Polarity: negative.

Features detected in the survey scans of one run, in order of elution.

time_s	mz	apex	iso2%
1102	364.726	1.8e1	-
1102	189.884	8.1e0	-
1103	404.711	1.8e1	-
1103	309.790	1.3e1	-
1103	571.635	1.0e1	-
1104	122.971	1.5e1	-
1104	163.892	1.2e1	-
1104	597.557	9.1e0	-
1105	504.603	1.0e1	-
1105	806.443	6.1e0	-
1106	365.720	1.5e1	-
1107	146.938	2.1e1	-
1107	360.719	1.9e1	-
1108	352.850	1.8e1	-
1108	296.793	1.2e1	-
1108	712.575	9.1e0	-
1109	310.788	2.3e1	-
1109	309.782	1.7e1	-
1109	394.838	1.3e1	-
1109	356.723	1.2e1	-
1110	259.824	1.1e1	-
1111	536.718	1.3e1	-
1111	244.852	9.1e0	-
1112	365.711	1.0e1	-
1113	257.823	1.0e1	-
1113	306.888	6.1e0	-
1113	477.656	5.1e0	-
1114	361.709	1.8e1	-
1114	344.861	1.0e1	-
1115	450.672	1.2e1	-
1115	588.576	1.0e1	-
1115	256.821	6.7e0	-
1115	523.719	5.6e0	-
1116	214.829	1.5e1	-
1116	369.722	8.1e0	-
1116	452.761	7.1e0	-
1117	594.571	1.5e1	-
1118	310.784	2.2e1	-
1118	142.900	2.1e1	-
1118	519.630	1.2e1	-
1118	166.891	9.1e0	-
1118	188.886	8.0e0	-
1119	298.789	1.6e1	-
1119	448.674	1.5e1	-
1120	146.940	1.2e1	-
1121	218.827	1.4e1	-
1121	306.879	1.1e1	-
1121	329.770	5.1e0	-
1122	243.855	1.0e1	-
1123	362.718	1.9e1	-
1124	393.832	1.2e1	-
1124	212.830	8.1e0	-
1125	217.826	1.3e1	-
1125	502.610	8.5e0	-
1126	390.827	2.2e1	-
1127	404.710	8.1e0	-
1127	220.824	6.4e0	-
1127	178.840	6.3e0	-
1127	676.620	5.1e0	-
1128	299.787	1.8e1	-
1128	450.759	6.1e0	-
1129	597.566	8.1e0	-
1131	144.898	2.1e1	-
1131	184.888	6.1e0	-
1132	392.826	2.0e1	-
1132	122.970	1.9e1	-
1132	536.710	1.0e1	-
1132	396.837	7.0e0	-
1133	140.899	1.9e1	-
1133	116.928	1.1e1	-
1134	220.829	1.1e1	-
1134	134.862	6.1e0	-
1134	177.857	5.9e0	-
1135	446.675	1.2e1	-
1135	716.500	3.0e0	-
1136	609.578	6.1e0	-
1136	246.808	6.1e0	-
1137	394.829	1.9e1	-
1137	557.650	8.1e0	-
1138	450.683	1.1e1	-
1138	519.621	8.0e0	-
1139	246.852	1.0e1	-
1139	103.920	8.1e0	-
1139	258.822	6.1e0	-
1139	227.821	4.1e0	-
1140	257.826	8.3e0	-
1140	315.787	4.1e0	-
1141	187.888	1.0e1	-
1141	163.890	9.2e0	-
1141	352.853	8.1e0	-
1141	270.866	8.1e0	-
1142	177.879	7.1e0	-
1142	386.831	5.8e0	-
1142	268.786	5.1e0	-
1143	301.791	1.9e1	-
1143	297.793	1.0e1	-
1143	184.890	6.1e0	-
1144	190.889	1.4e1	-
1144	116.927	7.1e0	-
1145	360.714	1.4e1	-
1145	220.832	1.1e1	-
1145	539.717	8.1e0	-
1145	389.825	7.1e0	-
1146	309.857	6.1e0	-
1146	219.869	6.0e0	-
1147	344.852	8.1e0	-
1147	373.707	6.1e0	-
1148	390.833	1.5e1	-
1148	445.680	8.1e0	-
1148	637.630	5.1e0	-
1149	102.947	1.3e1	-
1149	217.830	1.0e1	-
1149	251.793	5.1e0	-
1149	134.868	4.1e0	-
1149	218.874	3.9e0	-
1151	146.938	1.1e1	-
1152	188.886	1.0e1	-
1152	506.596	8.1e0	-
1153	392.816	1.4e1	-
1153	180.856	1.2e1	-
1153	103.918	8.1e0	-
1153	293.783	4.3e0	-
1154	467.676	7.0e0	-
1154	134.868	4.1e0	-
1155	216.823	9.0e0	-
1155	232.816	7.1e0	-
1155	150.913	7.1e0	-
1156	305.787	2.4e1	-
1156	243.860	1.0e1	-
1156	566.615	5.1e0	-
1156	213.839	5.1e0	-
1156	586.629	3.0e0	-
1157	137.011	1.3e1	-
1157	187.893	1.0e1	-
1157	448.675	8.1e0	-
1157	572.706	6.1e0	-
1157	245.863	5.1e0	-
1157	684.537	3.9e0	-
1158	296.797	1.7e1	-
1158	405.711	5.3e0	-
1158	184.888	5.1e0	-
1158	528.672	5.1e0	-
1158	115.920	4.1e0	-
1159	444.679	9.1e0	-
1159	243.817	7.1e0	-
1160	361.708	1.1e1	-
1160	216.829	9.1e0	-
1160	103.924	8.1e0	-
1161	102.947	1.4e1	-
1161	304.877	6.1e0	-
1162	303.783	1.9e1	-
1162	272.792	6.1e0	-
1163	300.787	1.8e1	-
1163	146.936	1.1e1	-
1165	242.855	9.7e0	-
